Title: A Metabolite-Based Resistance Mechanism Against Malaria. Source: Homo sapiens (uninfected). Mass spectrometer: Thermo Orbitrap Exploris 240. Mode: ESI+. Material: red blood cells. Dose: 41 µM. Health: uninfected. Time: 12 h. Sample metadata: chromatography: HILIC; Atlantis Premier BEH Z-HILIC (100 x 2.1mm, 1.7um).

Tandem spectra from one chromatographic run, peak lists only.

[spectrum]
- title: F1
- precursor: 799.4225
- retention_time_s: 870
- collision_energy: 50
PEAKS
(434.709, 999)

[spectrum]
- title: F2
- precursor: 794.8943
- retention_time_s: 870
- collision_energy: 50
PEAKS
(94.097, 904)
(136.016, 913)
(166.107, 942)
(425.439, 820)
(473.737, 886)
(612.537, 846)
(670.182, 999)

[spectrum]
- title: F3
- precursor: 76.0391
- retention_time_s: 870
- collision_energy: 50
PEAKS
(52.146, 584)
(62.187, 548)
(63.096, 556)
(76.039, 999)

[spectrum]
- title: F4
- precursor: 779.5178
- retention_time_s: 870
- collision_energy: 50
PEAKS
(688.117, 999)

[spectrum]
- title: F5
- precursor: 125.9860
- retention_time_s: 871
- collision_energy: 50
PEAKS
(84.960, 256)
(89.022, 185)
(108.044, 999)

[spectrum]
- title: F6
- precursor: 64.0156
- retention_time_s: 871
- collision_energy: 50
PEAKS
(40.318, 999)
(48.182, 873)

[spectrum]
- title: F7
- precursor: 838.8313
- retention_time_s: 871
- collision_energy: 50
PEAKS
(110.071, 999)
(129.102, 653)
(210.999, 365)
(263.197, 356)
(286.755, 336)

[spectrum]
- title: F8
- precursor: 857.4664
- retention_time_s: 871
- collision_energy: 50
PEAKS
(454.315, 999)
(510.368, 939)

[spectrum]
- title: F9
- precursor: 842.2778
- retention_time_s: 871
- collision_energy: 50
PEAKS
(551.768, 966)
(654.349, 995)
(696.521, 999)

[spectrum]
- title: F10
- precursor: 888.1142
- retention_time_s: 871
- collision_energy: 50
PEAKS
(445.928, 999)

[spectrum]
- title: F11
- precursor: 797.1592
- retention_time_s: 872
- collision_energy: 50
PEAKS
(467.188, 672)
(553.309, 772)
(607.351, 364)
(637.320, 329)
(644.339, 398)
(654.360, 999)
(656.364, 614)
(664.587, 359)
(713.877, 372)
(737.419, 367)
(767.442, 807)
(768.452, 493)

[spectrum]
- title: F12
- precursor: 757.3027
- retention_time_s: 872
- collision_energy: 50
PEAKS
(654.356, 999)

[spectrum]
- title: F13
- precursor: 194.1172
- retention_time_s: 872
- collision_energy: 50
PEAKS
(58.065, 392)
(107.049, 256)
(125.908, 102)
(135.044, 999)
(194.117, 551)

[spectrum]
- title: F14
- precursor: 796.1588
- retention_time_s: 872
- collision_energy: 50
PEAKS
(520.132, 999)

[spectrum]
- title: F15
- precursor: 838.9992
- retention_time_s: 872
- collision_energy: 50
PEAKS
(110.072, 999)
(129.103, 400)
(231.172, 357)
(335.650, 367)
(431.007, 357)
(703.923, 368)

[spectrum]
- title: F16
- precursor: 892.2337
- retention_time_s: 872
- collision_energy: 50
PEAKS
(1054.586, 986)
(1213.646, 899)
(5352.152, 999)

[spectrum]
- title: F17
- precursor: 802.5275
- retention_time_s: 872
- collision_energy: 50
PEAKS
(528.796, 999)
(540.731, 813)

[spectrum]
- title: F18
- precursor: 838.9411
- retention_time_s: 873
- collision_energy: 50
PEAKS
(95.174, 256)
(110.071, 999)
(120.081, 508)
(131.487, 229)
(161.246, 227)

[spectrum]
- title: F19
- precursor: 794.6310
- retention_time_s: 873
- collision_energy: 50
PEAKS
(91.926, 985)
(110.071, 958)
(122.672, 999)
(141.720, 995)
(266.604, 890)

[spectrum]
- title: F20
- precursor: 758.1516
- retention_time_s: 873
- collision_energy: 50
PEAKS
(84.081, 654)
(86.097, 475)
(110.071, 999)
(120.081, 359)
(129.103, 298)

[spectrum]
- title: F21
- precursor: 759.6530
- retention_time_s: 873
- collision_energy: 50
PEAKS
(1000.124, 912)
(4510.093, 999)

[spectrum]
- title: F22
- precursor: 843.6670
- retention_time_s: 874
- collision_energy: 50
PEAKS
(432.898, 944)
(654.364, 999)
(772.009, 924)

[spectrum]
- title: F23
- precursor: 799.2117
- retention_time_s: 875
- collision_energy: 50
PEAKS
(450.289, 524)
(654.360, 999)
(751.421, 514)

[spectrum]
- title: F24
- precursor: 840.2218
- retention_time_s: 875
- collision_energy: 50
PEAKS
(485.810, 999)

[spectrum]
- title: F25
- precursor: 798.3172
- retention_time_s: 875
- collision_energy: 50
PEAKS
(407.271, 671)
(447.229, 806)
(451.334, 708)
(468.269, 787)
(473.983, 843)
(476.272, 757)
(476.619, 808)
(488.475, 837)
(519.649, 760)
(527.681, 897)
(574.903, 794)
(576.863, 974)
(604.504, 751)
(649.650, 673)
(712.968, 999)
(756.369, 743)
(767.451, 792)

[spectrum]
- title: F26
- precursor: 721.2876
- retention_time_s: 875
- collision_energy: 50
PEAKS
(721.250, 999)
(933.977, 714)
(963.456, 671)
(3656.886, 886)
(4254.914, 920)
(4614.869, 836)

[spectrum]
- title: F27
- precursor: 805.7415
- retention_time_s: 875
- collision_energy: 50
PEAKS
(86.097, 345)
(110.071, 999)
(120.081, 146)
(228.431, 262)
(253.711, 155)
(321.424, 145)

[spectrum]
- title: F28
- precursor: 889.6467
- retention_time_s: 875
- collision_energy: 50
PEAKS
(426.808, 621)
(431.369, 768)
(434.130, 758)
(448.396, 763)
(456.267, 623)
(460.437, 797)
(478.512, 752)
(492.852, 667)
(499.972, 999)
(570.582, 800)
(584.030, 701)
(591.745, 915)
(648.586, 829)
(661.701, 803)
(703.105, 727)
(714.169, 794)
(766.166, 745)
(815.965, 793)
(827.408, 823)
(839.298, 665)
(850.497, 783)
(884.484, 939)

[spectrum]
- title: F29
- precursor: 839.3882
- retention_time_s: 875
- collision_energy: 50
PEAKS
(106.953, 325)
(110.071, 999)
(112.132, 400)
(120.081, 773)
(125.144, 333)
(139.173, 344)
(331.167, 364)
(349.208, 344)
(708.325, 392)

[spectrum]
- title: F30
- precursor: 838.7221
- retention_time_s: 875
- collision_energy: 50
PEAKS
(110.071, 999)
(297.701, 561)
(431.516, 506)
(435.395, 490)

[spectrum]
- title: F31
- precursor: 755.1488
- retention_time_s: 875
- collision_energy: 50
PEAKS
(83.952, 742)
(89.009, 799)
(94.042, 921)
(96.089, 826)
(97.017, 799)
(136.893, 816)
(192.842, 783)
(229.086, 765)
(234.139, 927)
(239.133, 754)
(257.719, 783)
(260.142, 807)
(329.702, 837)
(334.678, 999)
(380.775, 797)
(396.760, 757)
(461.469, 772)
(467.988, 777)
(513.028, 805)
(590.154, 800)
(661.658, 775)
(698.717, 791)

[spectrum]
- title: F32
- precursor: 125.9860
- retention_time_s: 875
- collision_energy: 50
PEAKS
(48.217, 158)
(81.335, 213)
(84.960, 333)
(94.583, 212)
(108.044, 999)

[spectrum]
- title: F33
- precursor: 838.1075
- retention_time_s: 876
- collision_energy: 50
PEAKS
(427.490, 999)

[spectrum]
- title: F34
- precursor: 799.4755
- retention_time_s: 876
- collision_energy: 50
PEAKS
(767.451, 999)

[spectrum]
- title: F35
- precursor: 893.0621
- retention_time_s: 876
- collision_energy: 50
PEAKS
(654.361, 999)
(733.375, 634)
(767.441, 506)

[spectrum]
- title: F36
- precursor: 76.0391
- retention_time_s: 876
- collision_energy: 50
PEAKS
(67.918, 515)
(76.040, 999)

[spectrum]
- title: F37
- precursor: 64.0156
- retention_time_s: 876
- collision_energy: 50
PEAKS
(44.562, 895)
(45.512, 999)
(47.539, 857)
(53.938, 992)

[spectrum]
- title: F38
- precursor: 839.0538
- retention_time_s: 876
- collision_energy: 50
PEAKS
(110.072, 999)
(120.080, 684)
(522.004, 363)

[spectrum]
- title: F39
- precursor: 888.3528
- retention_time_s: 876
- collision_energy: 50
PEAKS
(107.123, 526)
(110.071, 999)
(120.080, 697)
(268.224, 614)

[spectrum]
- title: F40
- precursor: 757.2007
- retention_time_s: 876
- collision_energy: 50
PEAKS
(485.287, 884)
(654.365, 999)

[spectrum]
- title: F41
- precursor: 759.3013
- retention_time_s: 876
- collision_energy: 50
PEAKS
(654.356, 774)
(754.560, 999)

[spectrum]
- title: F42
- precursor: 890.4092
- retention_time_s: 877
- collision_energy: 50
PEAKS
(441.197, 208)
(484.284, 203)
(497.215, 202)
(546.262, 289)
(553.309, 313)
(575.310, 231)
(637.338, 329)
(654.355, 860)
(655.364, 270)
(676.370, 195)
(715.367, 198)
(736.410, 203)
(749.455, 273)
(750.437, 337)
(767.444, 999)
(768.439, 303)
(772.433, 320)
(829.747, 225)
(850.458, 221)
(866.512, 414)
(885.261, 267)
(885.482, 253)

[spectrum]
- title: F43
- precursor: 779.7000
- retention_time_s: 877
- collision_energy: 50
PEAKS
(417.185, 771)
(445.671, 777)
(541.092, 777)
(584.068, 876)
(631.272, 870)
(642.065, 686)
(686.718, 912)
(756.125, 999)
(762.393, 760)

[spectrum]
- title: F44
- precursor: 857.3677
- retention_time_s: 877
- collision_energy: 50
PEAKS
(518.651, 999)

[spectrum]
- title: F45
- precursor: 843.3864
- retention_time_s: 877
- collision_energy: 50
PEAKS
(767.437, 999)
(784.512, 556)
(807.590, 571)

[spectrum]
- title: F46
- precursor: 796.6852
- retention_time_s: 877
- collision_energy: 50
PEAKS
(636.848, 693)
(654.359, 999)

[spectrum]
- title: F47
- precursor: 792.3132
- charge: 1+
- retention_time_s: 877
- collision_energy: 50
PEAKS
(91.345, 862)
(117.115, 999)

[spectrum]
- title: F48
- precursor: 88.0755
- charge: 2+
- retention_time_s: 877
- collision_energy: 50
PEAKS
(43.018, 249)
(43.054, 94)
(45.900, 101)
(70.065, 528)
(78.887, 79)
(82.232, 92)
(88.076, 999)

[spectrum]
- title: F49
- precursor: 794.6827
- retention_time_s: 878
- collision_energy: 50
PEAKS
(108.087, 833)
(110.071, 999)
(383.215, 783)
(395.033, 837)
(565.926, 985)
(606.637, 970)

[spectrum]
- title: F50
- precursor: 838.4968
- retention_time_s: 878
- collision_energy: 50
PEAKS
(110.071, 999)
(129.102, 455)
(288.691, 523)
(510.725, 443)
(635.635, 425)
(662.659, 478)
(784.919, 506)

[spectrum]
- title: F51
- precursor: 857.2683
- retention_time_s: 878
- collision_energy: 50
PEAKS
(467.185, 999)
(682.660, 947)

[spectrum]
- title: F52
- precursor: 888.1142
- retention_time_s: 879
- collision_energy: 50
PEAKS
(110.071, 999)
(228.423, 541)
(787.287, 456)

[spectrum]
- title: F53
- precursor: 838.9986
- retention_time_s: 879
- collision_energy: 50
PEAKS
(110.072, 963)
(120.081, 999)
(129.103, 593)
(131.155, 463)
(211.774, 389)
(263.955, 459)
(279.150, 415)
(292.833, 457)
(304.028, 386)
(535.758, 415)
(578.622, 446)
(821.433, 402)

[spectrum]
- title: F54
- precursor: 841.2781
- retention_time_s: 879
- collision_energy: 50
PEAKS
(445.212, 230)
(466.282, 286)
(467.189, 393)
(497.218, 200)
(524.242, 183)
(538.228, 242)
(546.261, 192)
(553.310, 528)
(554.294, 224)
(637.328, 315)
(654.359, 999)
(693.392, 208)
(749.450, 235)
(759.917, 180)
(767.441, 728)
(768.448, 312)
(772.427, 307)
(775.138, 217)
(795.419, 328)
(813.427, 270)
(820.486, 241)
(831.464, 243)

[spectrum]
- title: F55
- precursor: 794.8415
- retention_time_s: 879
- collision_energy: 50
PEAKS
(603.991, 999)

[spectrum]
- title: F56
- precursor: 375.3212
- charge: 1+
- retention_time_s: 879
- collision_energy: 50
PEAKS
(62.691, 822)
(72.869, 999)
(91.248, 735)
(94.362, 868)
(94.381, 774)
(105.561, 788)
(118.989, 792)
(228.424, 954)
(336.474, 719)

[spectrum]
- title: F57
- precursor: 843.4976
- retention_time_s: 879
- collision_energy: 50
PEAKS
(477.171, 865)
(559.979, 999)
(566.653, 775)
(654.349, 982)
(773.227, 976)

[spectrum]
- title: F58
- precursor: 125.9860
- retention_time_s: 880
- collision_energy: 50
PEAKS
(45.807, 254)
(84.960, 266)
(108.045, 999)

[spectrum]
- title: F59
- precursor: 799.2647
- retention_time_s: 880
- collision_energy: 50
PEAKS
(805.093, 897)
(5394.580, 999)

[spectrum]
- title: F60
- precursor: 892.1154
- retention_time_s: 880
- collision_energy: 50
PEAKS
(829.440, 999)
(887.243, 975)

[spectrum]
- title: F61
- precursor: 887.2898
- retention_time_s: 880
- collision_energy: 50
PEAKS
(110.072, 999)
(112.120, 268)
(177.081, 268)
(670.320, 306)

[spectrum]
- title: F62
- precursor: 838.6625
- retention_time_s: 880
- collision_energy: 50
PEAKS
(88.075, 304)
(110.071, 999)
(116.000, 306)
(120.082, 348)
(129.103, 518)
(141.183, 295)
(401.466, 309)

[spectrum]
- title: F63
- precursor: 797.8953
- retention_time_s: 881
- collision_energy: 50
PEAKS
(654.363, 999)
(777.468, 939)
